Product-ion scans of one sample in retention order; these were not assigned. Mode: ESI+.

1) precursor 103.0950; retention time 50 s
{"productMz": [60.046, 60.051, 61.053, 61.057, 61.082, 103.094, 103.096], "i": [35, 12, 24, 8, 8, 100, 68]}

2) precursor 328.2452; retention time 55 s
{"productMz": [163.112, 250.996, 252.000, 279.232, 311.248, 328.242, 328.247], "i": [10, 16, 10, 10, 10, 84, 100]}

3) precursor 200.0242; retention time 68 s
{"productMz": [98.970, 98.972, 98.977, 98.981, 112.121, 139.998, 140.001, 140.010, 140.964, 158.993, 158.998, 159.029, 200.020], "i": [16, 42, 100, 53, 10, 37, 63, 37, 16, 37, 31, 26, 16]}

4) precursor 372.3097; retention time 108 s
{"productMz": [59.069, 355.114, 356.063, 372.307, 372.312], "i": [4, 13, 9, 100, 78]}

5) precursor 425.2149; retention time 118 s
{"productMz": [59.066, 59.072, 268.173, 281.187, 304.912, 306.924, 313.108, 327.137, 329.159, 346.873, 363.022, 365.182, 425.215], "i": [5, 5, 5, 5, 5, 5, 5, 5, 5, 5, 5, 10, 100]}

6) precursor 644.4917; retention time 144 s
{"productMz": [349.218, 613.269, 644.482, 644.489, 644.500], "i": [5, 10, 69, 69, 100]}

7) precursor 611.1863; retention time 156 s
{"productMz": [355.068, 356.070, 576.489, 594.171, 611.195], "i": [10, 10, 10, 10, 100]}

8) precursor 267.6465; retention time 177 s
{"productMz": [56.977, 191.149, 251.186], "i": [50, 100, 100]}

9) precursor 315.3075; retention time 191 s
{"productMz": [248.242, 248.251, 265.248, 266.246, 266.250, 298.276, 298.281, 298.286, 298.290, 298.295, 315.305, 315.310], "i": [7, 7, 5, 10, 7, 37, 46, 24, 29, 12, 82, 100]}

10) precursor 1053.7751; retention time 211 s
{"productMz": [155.085, 616.722, 940.062, 950.326, 961.097, 962.285, 965.715, 965.807, 971.000, 991.714, 991.821, 991.923, 992.012, 1053.772], "i": [9, 9, 9, 9, 9, 9, 9, 9, 9, 9, 9, 9, 9, 100]}

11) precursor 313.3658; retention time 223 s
{"productMz": [58.077, 246.218, 295.153, 313.366], "i": [7, 13, 13, 100]}

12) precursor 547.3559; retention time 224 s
{"productMz": [307.258, 339.019, 487.300, 487.865, 488.261, 488.286, 524.364, 547.349, 547.356], "i": [5, 5, 11, 5, 5, 22, 11, 89, 100]}

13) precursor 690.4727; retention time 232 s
{"productMz": [86.104, 178.114, 566.817, 586.820, 601.051, 602.837, 603.090, 624.882, 628.859, 690.463, 690.474], "i": [4, 4, 4, 4, 4, 4, 4, 4, 4, 50, 100]}

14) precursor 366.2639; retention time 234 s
{"productMz": [59.070, 88.111, 88.113, 88.117, 349.214, 366.259, 366.265], "i": [5, 61, 89, 78, 11, 78, 100]}

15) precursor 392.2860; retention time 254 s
{"productMz": [113.134, 149.023, 149.031, 150.023, 150.028, 167.031, 167.038, 262.150, 280.163, 392.280], "i": [15, 55, 25, 20, 40, 15, 20, 15, 25, 100]}

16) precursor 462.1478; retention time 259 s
{"productMz": [341.022, 429.078, 429.086, 445.108, 445.117, 445.126, 445.135, 462.145, 462.154], "i": [17, 22, 28, 61, 83, 61, 33, 100, 55]}

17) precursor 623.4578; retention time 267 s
{"productMz": [59.064, 563.197, 623.456, 623.463], "i": [8, 8, 84, 100]}

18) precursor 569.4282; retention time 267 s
{"productMz": [477.355, 477.380, 552.445, 569.421, 569.434], "i": [14, 14, 11, 84, 100]}

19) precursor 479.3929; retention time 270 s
{"productMz": [59.061, 88.112, 88.116, 89.112, 479.395], "i": [7, 57, 57, 22, 100]}

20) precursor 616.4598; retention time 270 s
{"productMz": [132.141, 549.928, 607.477, 607.951, 616.467], "i": [4, 8, 8, 17, 100]}

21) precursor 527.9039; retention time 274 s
{"productMz": [89.055, 519.379, 519.388, 519.408, 527.901, 527.908], "i": [4, 22, 36, 18, 100, 95]}

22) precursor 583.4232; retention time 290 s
{"productMz": [59.066, 59.077, 509.358, 521.683, 521.880, 521.931, 522.936, 523.957, 525.320, 583.426], "i": [5, 5, 5, 5, 5, 5, 5, 5, 5, 100]}

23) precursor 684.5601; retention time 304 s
{"productMz": [131.078, 684.559, 684.566], "i": [5, 100, 61]}

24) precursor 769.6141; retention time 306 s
{"productMz": [306.968, 769.625], "i": [7, 100]}

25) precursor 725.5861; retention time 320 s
{"productMz": [725.388, 725.445, 725.505, 725.513, 725.532, 725.551, 725.563, 725.574, 725.582, 725.589, 725.608, 725.616, 725.852, 725.989, 726.004, 726.016, 726.038], "i": [11, 11, 28, 55, 61, 22, 39, 61, 55, 100, 55, 22, 5, 5, 11, 28, 17]}

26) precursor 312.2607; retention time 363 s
{"productMz": [183.140, 211.113, 245.226, 263.227, 263.232, 263.243, 295.224, 295.245, 295.253, 295.262, 295.267], "i": [39, 39, 39, 61, 80, 80, 39, 39, 61, 61, 100]}

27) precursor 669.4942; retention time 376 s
{"productMz": [207.031, 625.809, 647.494, 669.486, 669.493, 669.501], "i": [4, 9, 9, 65, 74, 100]}

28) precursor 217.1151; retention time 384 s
{"productMz": [98.977, 111.115, 129.127, 158.007, 158.016, 173.083], "i": [45, 45, 22, 100, 77, 22]}

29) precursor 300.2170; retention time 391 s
{"productMz": [59.062, 133.081, 133.087, 177.113, 265.215, 283.171, 283.176, 283.183, 283.302, 284.356, 286.029, 300.218], "i": [5, 10, 16, 10, 10, 53, 100, 37, 5, 5, 5, 21]}

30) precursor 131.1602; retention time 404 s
{"productMz": [60.042, 60.048, 69.068, 70.040, 74.098, 86.064, 87.050, 87.947, 89.123, 131.160], "i": [5, 5, 5, 5, 5, 5, 5, 5, 5, 100]}

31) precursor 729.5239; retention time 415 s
{"productMz": [515.227, 729.515, 729.523], "i": [5, 100, 62]}

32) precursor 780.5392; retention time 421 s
{"productMz": [176.843, 692.896, 695.793, 696.650, 697.531, 699.551, 700.553, 778.161, 780.528, 780.540, 780.547], "i": [4, 4, 4, 4, 4, 4, 4, 8, 100, 57, 52]}

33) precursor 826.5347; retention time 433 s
{"productMz": [404.403, 767.456, 804.529, 804.573, 826.523, 826.531, 826.539], "i": [4, 11, 7, 11, 100, 73, 89]}

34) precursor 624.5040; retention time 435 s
{"productMz": [59.060, 221.088, 624.502, 624.513], "i": [5, 17, 83, 100]}

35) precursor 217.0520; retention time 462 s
{"productMz": [98.975, 98.982, 111.124, 158.006, 158.013, 175.991], "i": [24, 38, 24, 74, 100, 24]}

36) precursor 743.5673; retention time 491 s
{"productMz": [570.549, 571.522, 571.532, 571.545, 571.552, 571.562, 743.558, 743.566, 743.578], "i": [12, 12, 39, 51, 71, 36, 56, 100, 56]}

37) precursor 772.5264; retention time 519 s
{"productMz": [385.268, 388.266, 772.519, 772.531], "i": [16, 16, 66, 100]}

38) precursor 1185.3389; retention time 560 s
{"productMz": [780.535, 780.554, 781.530, 804.535, 830.554, 830.579, 831.572, 1185.330, 1185.345], "i": [9, 15, 9, 9, 9, 18, 15, 58, 100]}

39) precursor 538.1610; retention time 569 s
{"productMz": [59.077, 281.055, 283.046, 505.085, 505.114, 520.496, 521.125, 521.148, 538.153, 538.163], "i": [5, 11, 11, 11, 17, 11, 11, 22, 78, 100]}

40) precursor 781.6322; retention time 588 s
{"productMz": [184.067, 184.078, 723.570, 779.199, 781.635, 781.643], "i": [11, 11, 11, 11, 100, 97]}

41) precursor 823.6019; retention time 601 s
{"productMz": [766.553, 766.569, 766.581, 796.571, 823.590, 823.598, 823.610], "i": [13, 16, 18, 8, 100, 69, 56]}

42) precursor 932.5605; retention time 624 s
{"productMz": [655.553, 879.579, 888.506, 901.499, 932.547, 932.560, 932.569], "i": [5, 5, 5, 5, 67, 68, 100]}

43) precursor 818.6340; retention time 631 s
{"productMz": [760.553, 760.569, 760.576, 760.584, 760.592, 760.608, 818.639], "i": [68, 58, 65, 57, 57, 27, 100]}

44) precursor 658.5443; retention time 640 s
{"productMz": [337.252, 337.265, 337.275, 339.297, 515.377, 515.412, 623.501, 641.495, 641.502, 641.509, 658.537, 658.547], "i": [6, 15, 24, 12, 6, 6, 6, 6, 12, 15, 79, 100]}

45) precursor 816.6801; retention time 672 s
{"productMz": [758.595, 758.602, 758.610, 758.622, 810.574, 810.590, 810.598, 810.606, 816.672, 816.680], "i": [54, 54, 76, 65, 44, 100, 88, 72, 84, 51]}

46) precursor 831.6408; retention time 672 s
{"productMz": [831.520, 831.553, 831.569, 831.585, 831.606, 831.614, 831.626, 831.638, 831.647, 831.655, 831.675, 832.107], "i": [13, 16, 13, 43, 66, 53, 100, 80, 56, 46, 10, 10]}

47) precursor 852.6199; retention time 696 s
{"productMz": [184.072, 794.584, 794.604, 794.631, 852.610, 852.623, 852.631], "i": [10, 25, 30, 15, 63, 68, 100]}

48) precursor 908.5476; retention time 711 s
{"productMz": [850.614, 908.537, 908.554], "i": [22, 74, 100]}

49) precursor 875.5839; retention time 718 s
{"productMz": [815.477, 815.521, 817.616, 834.603, 853.584, 875.577, 875.593], "i": [9, 14, 9, 9, 9, 100, 38]}

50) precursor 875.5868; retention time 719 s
{"productMz": [812.600, 812.608, 812.620, 812.640, 875.574, 875.586, 875.599], "i": [78, 78, 97, 39, 80, 100, 79]}

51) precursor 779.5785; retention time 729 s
{"productMz": [638.534, 721.562, 721.585, 721.593, 721.604, 779.571, 779.587], "i": [12, 29, 49, 33, 24, 100, 67]}

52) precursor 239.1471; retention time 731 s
{"productMz": [89.056, 89.063, 133.081, 155.043, 177.110, 222.139, 224.147, 239.144, 239.150], "i": [8, 13, 8, 5, 5, 3, 3, 100, 68]}

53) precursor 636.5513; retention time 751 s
{"productMz": [337.265, 339.282, 601.512, 601.519, 619.522, 636.549], "i": [14, 14, 20, 24, 7, 100]}

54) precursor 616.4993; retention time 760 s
{"productMz": [59.064, 359.054, 406.761, 554.525, 558.318, 572.211, 572.955, 573.030, 573.084, 581.475, 599.268, 616.497], "i": [5, 5, 5, 5, 5, 5, 5, 5, 5, 5, 5, 100]}

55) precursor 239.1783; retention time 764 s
{"productMz": [84.085, 89.058, 89.063, 127.051, 133.081, 133.088, 155.040, 155.086, 177.110, 197.092, 197.106, 197.146, 222.127], "i": [28, 44, 44, 28, 44, 100, 44, 28, 28, 44, 28, 28, 14]}

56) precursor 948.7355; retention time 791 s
{"productMz": [814.624, 890.653, 948.722, 948.731, 948.739], "i": [15, 10, 100, 100, 84]}

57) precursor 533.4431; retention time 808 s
{"productMz": [143.018, 329.200, 330.221, 516.394, 516.403, 516.410, 516.419, 516.432, 533.440, 533.449], "i": [10, 16, 10, 16, 53, 63, 100, 53, 69, 63]}

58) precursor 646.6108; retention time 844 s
{"productMz": [262.260, 628.561, 628.575, 628.590, 628.597, 628.607, 628.614, 628.621, 646.613], "i": [7, 7, 23, 38, 46, 46, 42, 49, 100]}

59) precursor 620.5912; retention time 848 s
{"productMz": [262.247, 584.574, 600.477, 602.563, 602.570, 602.584, 602.594, 602.608, 620.585, 620.596], "i": [9, 9, 9, 32, 55, 96, 64, 41, 68, 100]}

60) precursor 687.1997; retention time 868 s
{"productMz": [687.158, 687.173, 687.180, 687.188, 687.199, 687.206, 687.240, 687.414, 687.499, 687.514, 687.525, 687.551, 687.562, 687.573, 687.606, 687.614], "i": [33, 56, 44, 100, 79, 61, 23, 16, 23, 23, 23, 44, 39, 23, 33, 33]}

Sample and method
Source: Homo sapiens
Preparation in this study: Plasma lipid extraction; UPLC (ACQUITY H-Class) coupled to TripleTOF 5600 mass spectrometer.
This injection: clinical group: cervical cancer; material: plasma
Title: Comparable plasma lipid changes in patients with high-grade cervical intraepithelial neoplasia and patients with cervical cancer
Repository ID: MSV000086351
